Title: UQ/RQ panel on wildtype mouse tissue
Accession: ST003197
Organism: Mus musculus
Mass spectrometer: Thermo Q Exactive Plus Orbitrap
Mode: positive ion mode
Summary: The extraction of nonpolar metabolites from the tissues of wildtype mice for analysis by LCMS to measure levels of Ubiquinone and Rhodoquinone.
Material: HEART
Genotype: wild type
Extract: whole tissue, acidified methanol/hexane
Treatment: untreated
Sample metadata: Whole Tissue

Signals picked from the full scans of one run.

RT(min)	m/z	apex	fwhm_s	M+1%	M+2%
4.37	660.499	2.2e4	6	-	-
4.37	936.724	1.9e4	5	-	-
4.37	825.652	1.7e4	7	-	-
4.37	924.743	1.5e4	6	-	-
4.37	621.543	1.2e4	6	-	-
4.37	854.700	1.2e4	7	-	-
4.37	782.647	1.1e4	6	-	-
4.38	793.548	2.4e4	9	-	-
4.38	852.682	2.2e4	5	-	-
4.38	892.688	2.0e4	10	-	-
4.38	905.646	1.8e4	5	-	-
4.38	930.688	1.1e4	5	-	-
4.39	632.647	2.4e4	8	-	-
4.39	915.704	1.6e4	10	-	-
4.39	650.572	1.5e4	3	-	-
4.39	676.529	1.5e4	7	-	-
4.39	622.550	1.5e4	6	-	-
4.39	946.711	1.5e4	5	-	-
4.39	640.577	1.2e4	5	-	-
4.40	787.588	2.1e4	6	-	-
4.40	731.412	2.0e4	10	-	-
4.40	940.748	1.7e4	9	-	-
4.40	943.723	1.5e4	5	-	-
4.40	668.609	1.5e4	13	-	-
4.40	783.615	1.5e4	5	-	-
4.40	811.653	1.4e4	10	-	-
4.40	866.149	1.3e4	5	-	-
4.40	699.039	1.1e4	7	-	-
4.41	638.570	2.8e4	20	-	-
4.41	808.639	2.4e4	4	-	-
4.41	810.674	2.4e4	7	-	-
4.41	775.573	2.3e4	18	-	-
4.41	780.665	1.9e4	4	-	-
4.41	898.741	1.7e4	4	-	-
4.41	750.640	1.7e4	5	-	-
4.41	711.556	1.5e4	7	-	-
4.41	618.487	1.1e4	4	-	-
4.41	817.597	1.1e4	4	-	-
4.42	643.529	2.9e4	28	-	-
4.42	736.631	2.6e4	6	54	-
4.42	738.640	2.4e4	12	-	-
4.42	912.730	2.3e4	4	-	-
4.42	937.729	2.3e4	7	-	-
4.42	666.609	2.2e4	3	-	-
4.42	813.636	2.2e4	4	-	-
4.42	801.607	2.2e4	4	-	-
4.42	802.599	2.1e4	6	-	-
4.42	698.554	2.0e4	12	-	-
4.42	627.405	1.7e4	5	-	-
4.42	871.719	1.7e4	8	-	-
4.42	923.197	1.7e4	6	-	-
4.42	902.690	1.5e4	14	-	-
4.42	964.727	1.4e4	4	78	-
4.42	620.536	1.4e4	7	-	-
4.42	873.646	1.3e4	15	-	-
4.42	681.603	1.3e4	4	-	-
4.42	970.730	1.3e4	8	-	-
4.43	703.581	2.4e4	2	-	-
4.43	927.712	2.2e4	5	-	-
4.43	936.712	1.9e4	3	-	-
4.43	797.643	1.5e4	6	-	-
4.43	745.583	1.5e4	4	-	-
4.43	971.758	1.4e4	6	-	-
4.43	974.733	1.2e4	5	-	-
4.43	932.682	1.2e4	15	-	-
4.43	711.443	1.1e4	6	-	-
4.44	933.690	1.8e4	6	-	-
4.44	964.739	1.5e4	9	-	-
4.44	952.750	1.4e4	3	-	-
4.45	794.665	2.1e4	4	-	-
4.45	694.457	1.8e4	5	-	-
4.45	839.688	1.6e4	4	-	-
4.46	731.422	2.3e4	12	29	-
4.46	777.568	2.2e4	4	-	-
4.46	951.688	2.0e4	6	-	-
4.46	601.462	1.5e4	4	-	-
4.46	792.673	1.5e4	7	-	-
4.47	753.498	1.7e4	4	-	-
4.47	927.730	1.5e4	9	-	-
4.47	788.496	1.5e4	6	-	-
4.47	976.733	1.4e4	7	-	-
4.48	748.550	1.1e4	4	-	-
4.49	685.571	2.5e4	3	-	-
4.49	818.474	2.5e4	18	-	-
4.49	955.751	1.5e4	3	-	-
4.49	704.611	1.2e4	7	-	-
4.50	653.602	1.4e4	4	-	-
4.51	743.610	2.8e4	6	-	-
4.51	861.623	2.7e4	4	53	-
4.51	930.723	2.5e4	9	-	-
4.51	762.549	2.4e4	4	-	-
4.51	739.650	2.4e4	3	-	-
4.51	664.587	2.2e4	11	-	-
4.51	629.565	2.2e4	4	-	-
4.51	819.587	2.0e4	12	-	-
4.51	934.710	2.0e4	8	-	-
4.51	626.599	1.9e4	9	-	-
4.51	707.483	1.7e4	12	-	-
4.51	806.682	1.5e4	5	-	-
4.51	949.657	1.5e4	9	-	-
4.51	621.549	1.4e4	9	-	-
4.51	613.514	1.4e4	15	-	-
4.51	989.724	1.4e4	5	92	-
4.51	987.737	1.3e4	7	-	-
4.52	914.752	2.8e4	10	-	-
4.52	840.685	2.7e4	12	-	-
4.52	674.501	2.6e4	6	-	-
4.52	926.713	2.4e4	9	-	-
4.52	821.567	2.2e4	3	-	-
4.52	928.721	2.2e4	18	-	-
4.52	863.604	2.1e4	7	-	-
4.52	727.604	2.0e4	3	-	-
4.52	737.652	2.0e4	6	-	-
4.52	807.557	1.9e4	2	-	-
4.52	717.543	1.9e4	7	-	-
4.52	753.648	1.9e4	4	-	-
4.52	640.594	1.7e4	7	-	-
4.52	683.543	1.6e4	12	-	-
4.52	693.606	1.4e4	6	-	-
4.52	721.627	1.3e4	2	-	-
4.53	677.488	2.8e4	2	-	-
4.53	681.615	2.8e4	7	-	-
4.53	933.694	2.8e4	14	-	-
4.53	699.600	2.8e4	8	-	-
4.53	891.687	2.7e4	10	-	-
4.53	778.676	2.7e4	4	57	-
4.53	622.578	2.6e4	7	50	-
4.53	853.737	2.6e4	4	-	-
4.53	980.788	2.5e4	5	-	-
4.53	732.534	2.5e4	8	-	-
4.53	931.698	2.3e4	13	-	-
4.53	768.680	2.3e4	4	-	-
4.53	638.656	2.2e4	4	-	-
4.53	972.749	2.2e4	6	-	-
4.53	875.635	2.2e4	4	-	-
4.53	969.744	2.2e4	4	-	-
4.53	978.787	2.1e4	8	-	-
4.53	718.537	2.1e4	4	-	-
4.53	966.773	2.1e4	5	-	-
4.53	821.712	2.1e4	5	-	-
4.53	670.545	2.0e4	2	-	-
4.53	996.796	1.9e4	6	-	-
4.53	723.656	1.8e4	4	-	-
4.53	849.605	1.8e4	6	-	-
4.53	753.663	1.8e4	6	-	-
4.53	619.531	1.8e4	4	-	-
4.53	876.625	1.8e4	2	-	-
4.53	947.754	1.7e4	4	-	-
4.53	734.547	1.7e4	4	-	-
4.53	689.514	1.7e4	7	-	-
4.53	862.746	1.6e4	7	-	-
4.53	669.543	1.5e4	8	-	-
4.54	843.696	2.9e4	4	-	-
4.54	668.621	2.9e4	7	28	-
4.54	742.613	2.8e4	6	-	-
4.54	945.730	2.8e4	4	-	-
4.54	784.617	2.7e4	4	-	-
4.54	928.732	2.6e4	12	-	-
4.54	880.747	2.5e4	8	-	-
4.54	929.703	2.5e4	17	-	-
4.54	693.465	2.3e4	6	-	-
4.54	925.750	2.3e4	6	-	-
4.54	878.748	2.1e4	4	73	-
4.54	765.667	1.9e4	6	-	-
4.54	656.542	1.9e4	6	-	-
4.54	637.581	1.8e4	7	-	-
4.54	966.796	1.6e4	4	-	-
4.54	641.479	1.5e4	6	-	-
4.54	735.518	1.5e4	4	-	-
4.54	668.531	1.5e4	5	-	-
4.54	676.589	1.2e4	6	-	-
4.54	705.636	1.1e4	9	-	-
4.55	754.645	2.9e4	6	-	-
4.55	850.752	2.2e4	2	-	-
4.55	776.675	1.8e4	6	-	-
4.55	649.585	1.6e4	8	-	-
4.55	671.574	1.6e4	12	-	-
4.55	735.652	1.5e4	6	-	-
4.55	718.629	1.3e4	7	-	-
4.55	622.413	1.1e4	5	-	-
4.56	696.467	2.5e4	3	-	-
4.56	952.786	2.4e4	6	-	-
4.56	664.603	2.1e4	5	68	-
4.56	873.707	1.9e4	5	-	-
4.56	677.475	1.8e4	6	-	-
4.56	675.501	1.5e4	14	-	-
4.56	837.741	1.5e4	3	-	-
4.56	734.645	1.5e4	6	-	-
4.56	977.742	1.2e4	6	-	-
4.57	663.589	2.2e4	8	-	-
4.57	879.585	2.1e4	17	-	-
4.57	732.650	2.1e4	6	-	-
4.57	723.497	1.9e4	6	-	-
4.57	834.717	1.6e4	7	68	-
4.57	748.667	1.5e4	10	-	-
4.57	988.756	1.2e4	3	-	-
4.57	979.779	1.1e4	4	-	-
4.57	633.640	1.1e4	35	-	-
4.58	631.561	2.5e4	6	-	-
4.58	785.579	2.4e4	4	-	-
4.58	650.619	2.3e4	4	-	-
4.58	716.554	1.7e4	8	-	-
4.58	755.627	1.6e4	4	-	-
4.58	844.678	1.4e4	4	-	-
4.59	720.541	1.7e4	5	-	-
4.60	611.362	2.5e4	9	-	-
4.60	619.425	1.9e4	20	-	-
4.60	699.398	1.9e4	2	-	-
4.60	793.541	1.7e4	2	-	-
4.60	689.619	1.3e4	6	-	-
4.61	871.719	2.7e4	3	-	-
4.61	733.538	1.9e4	4	-	-
4.61	848.727	1.4e4	5	-	-
4.61	837.590	1.1e4	2	-	-
4.62	714.601	2.4e4	4	-	-
4.62	813.640	2.2e4	6	-	-
4.62	666.636	2.0e4	2	-	-
4.62	753.505	1.9e4	10	-	-
4.62	881.636	1.6e4	6	-	-
4.62	636.637	1.5e4	4	-	-
4.63	941.715	1.6e4	5	-	-
4.63	630.552	1.6e4	3	-	-
4.63	811.678	1.5e4	4	-	-
4.63	972.760	1.1e4	2	-	-
4.64	868.732	2.9e4	4	-	-
4.64	800.622	2.7e4	4	-	-
4.64	721.644	2.0e4	7	-	-
4.64	957.731	1.7e4	5	-	-
4.64	742.617	1.5e4	9	-	-
4.64	627.534	1.4e4	10	-	-
4.65	642.511	2.0e4	94	-	-
4.65	632.632	1.9e4	3	-	-
4.65	693.464	1.5e4	3	-	-
4.65	705.506	1.5e4	5	-	-
4.65	734.536	1.1e4	6	-	-
4.66	862.616	2.9e4	6	-	-
4.66	863.618	2.7e4	12	63	-
4.66	649.432	2.4e4	17	-	-
4.66	699.406	2.1e4	17	-	-
4.66	866.700	1.7e4	6	-	-
4.66	901.691	1.6e4	3	-	-
4.66	799.607	1.5e4	5	-	-
4.66	856.669	1.4e4	7	-	-
4.66	955.740	1.3e4	6	-	-
4.67	836.721	2.7e4	7	50	-
4.67	605.405	2.5e4	27	-	-
4.67	931.680	2.2e4	8	-	-
4.67	887.707	2.1e4	14	-	-
4.67	842.662	1.7e4	4	-	-
4.67	929.255	1.6e4	3	-	-
4.67	775.446	1.4e4	32	-	-
4.67	651.544	1.3e4	3	-	-
4.67	825.644	1.2e4	6	-	-
4.68	655.382	2.6e4	142	-	-
4.68	662.446	2.4e4	4	-	-
4.68	788.515	2.3e4	16	-	-
4.68	951.690	2.0e4	6	-	-
4.68	614.479	2.0e4	7	52	-
4.68	844.667	1.9e4	7	-	-
4.68	748.546	1.9e4	35	-	-
4.68	855.335	1.9e4	4	71	-
4.68	978.767	1.8e4	9	-	-
4.68	881.657	1.7e4	8	-	-
4.68	824.391	1.5e4	4	-	-
4.68	805.576	1.5e4	4	-	-
4.68	971.734	1.4e4	6	-	-
4.68	606.390	1.1e4	5	-	-
4.69	681.240	2.8e4	4	-	-
4.69	923.751	2.8e4	7	-	-
4.69	780.557	2.7e4	4	-	-
4.69	841.516	2.6e4	4	-	-
4.69	850.377	2.4e4	4	54	67
4.69	870.695	2.3e4	3	-	-
4.69	857.334	2.1e4	2	-	-
4.69	818.473	2.0e4	5	-	-
4.69	749.535	2.0e4	12	-	-
4.69	849.603	2.0e4	6	-	-
4.69	948.743	1.9e4	6	-	-
4.69	694.488	1.8e4	7	-	-
4.69	973.741	1.6e4	8	-	-
4.69	946.750	1.5e4	8	74	-
4.69	637.393	1.4e4	26	-	-
4.69	787.455	1.2e4	10	-	-
4.70	886.696	2.7e4	12	-	-
4.70	820.562	2.6e4	4	-	-
4.70	670.416	2.3e4	3	-	-
4.70	845.628	2.2e4	9	68	-
4.70	786.615	1.4e4	3	-	-
4.70	650.441	1.2e4	6	-	-
4.70	932.737	1.1e4	6	-	-
4.71	938.740	2.6e4	27	-	-
4.71	702.623	2.4e4	5	-	-
4.71	787.594	2.2e4	13	-	-
4.71	940.736	2.2e4	4	-	-
4.71	843.674	1.7e4	4	-	-
4.71	612.352	1.2e4	4	-	-
4.72	606.587	2.8e4	4	55	-
4.72	815.661	2.8e4	9	-	-
4.72	891.683	2.5e4	7	-	-
4.72	915.697	2.0e4	4	-	-
4.72	818.707	1.7e4	6	-	-
4.72	803.586	1.5e4	6	-	-
4.72	970.738	1.3e4	4	-	-
4.72	645.502	1.1e4	2	-	-
4.73	756.640	2.6e4	6	-	-
4.73	871.704	2.5e4	7	-	-
4.73	614.487	2.5e4	4	-	-
4.73	925.747	2.4e4	3	-	-
4.73	813.626	2.3e4	6	-	-
4.73	879.585	2.2e4	5	-	-
4.73	788.637	2.2e4	10	-	-
4.73	941.723	2.1e4	5	67	-
4.73	783.655	1.8e4	5	-	-
4.73	637.537	1.7e4	6	-	-
4.73	905.635	1.5e4	4	-	-
4.73	840.669	1.4e4	3	-	-
4.73	831.645	1.1e4	8	-	-
4.74	931.692	2.0e4	5	-	-
4.74	672.530	1.8e4	6	-	-
4.74	760.204	1.7e4	4	-	-
4.74	689.522	1.7e4	8	-	-
4.74	650.613	1.6e4	6	-	-
4.74	757.633	1.5e4	7	-	-
4.74	675.499	1.2e4	6	-	-
4.74	678.625	1.2e4	3	-	-
4.75	930.729	2.7e4	3	-	-
4.75	931.706	2.6e4	5	-	-
4.75	868.701	2.4e4	5	-	-
4.75	899.728	1.9e4	8	-	-
4.75	630.459	1.8e4	4	-	-
4.75	849.585	1.2e4	7	-	-
4.75	890.771	1.2e4	3	-	-
4.77	716.655	2.3e4	6	-	-
4.77	760.572	2.2e4	22	-	-
4.77	735.523	2.0e4	9	-	-
4.77	850.747	1.8e4	4	-	-
4.77	635.467	1.8e4	17	-	-
4.77	934.705	1.6e4	4	-	-
4.77	694.650	1.4e4	4	-	-
4.77	786.597	1.4e4	23	-	-
4.77	769.661	1.2e4	5	-	-
4.77	729.617	1.2e4	4	-	-
4.77	862.759	1.2e4	17	-	-
4.78	764.691	1.7e4	6	42	-
4.78	719.546	1.7e4	8	-	-
4.78	812.639	1.6e4	9	-	-
4.78	673.470	1.2e4	4	-	-
4.78	699.604	1.2e4	6	-	-
4.78	656.525	1.2e4	15	-	-
4.79	677.471	2.2e4	31	-	-
4.79	705.509	1.7e4	12	-	-
4.79	856.683	1.5e4	11	-	-
4.79	955.754	1.5e4	22	-	-
4.79	774.686	1.5e4	4	-	-
4.79	770.629	1.4e4	10	-	-
4.79	827.682	1.3e4	5	-	-
4.79	640.589	1.2e4	2	-	-
4.79	797.549	1.2e4	4	-	-
4.79	675.490	1.2e4	4	-	-
4.79	878.750	1.2e4	4	-	-
4.79	637.639	1.1e4	10	-	-
4.80	631.552	2.3e4	4	-	-
4.80	806.728	1.8e4	4	-	-
4.80	727.619	1.3e4	12	-	-
4.81	898.748	2.2e4	8	-	-
4.81	636.647	2.0e4	6	-	-
4.81	980.273	1.8e4	9	-	-
4.81	666.637	1.8e4	8	43	-
4.81	902.721	1.6e4	8	-	-
4.81	905.649	1.4e4	5	-	-
4.81	773.574	1.3e4	9	-	-
4.82	744.583	1.6e4	6	-	-
4.82	973.743	1.4e4	10	-	-
4.82	740.646	1.2e4	4	-	-
4.83	672.623	2.5e4	6	50	-
4.83	927.717	2.3e4	19	-	-
4.83	699.397	2.1e4	8	-	-
4.83	619.529	2.0e4	6	-	-
4.83	671.461	1.9e4	12	-	-
4.83	914.748	1.8e4	6	-	-
4.83	941.749	1.8e4	4	-	-
4.83	704.521	1.5e4	10	-	-
4.83	707.476	1.5e4	4	-	-
4.83	604.604	1.1e4	5	-	-
4.84	713.450	2.5e4	13	-	-
4.84	949.683	2.5e4	5	69	74
4.84	879.588	2.4e4	18	-	-
4.84	842.684	2.3e4	12	-	-
4.84	936.719	2.2e4	5	-	-
4.84	861.496	2.1e4	14	-	-
4.84	972.771	1.7e4	3	-	-
4.84	838.590	1.3e4	7	-	-
4.85	847.635	1.9e4	7	-	-
4.85	730.669	1.9e4	3	65	-
4.85	795.617	1.7e4	4	-	-
4.85	769.586	1.6e4	3	-	-
4.85	953.734	1.4e4	6	-	-
4.85	713.620	1.2e4	8	-	-
4.86	630.456	2.5e4	4	58	-
4.86	762.691	2.2e4	4	56	-
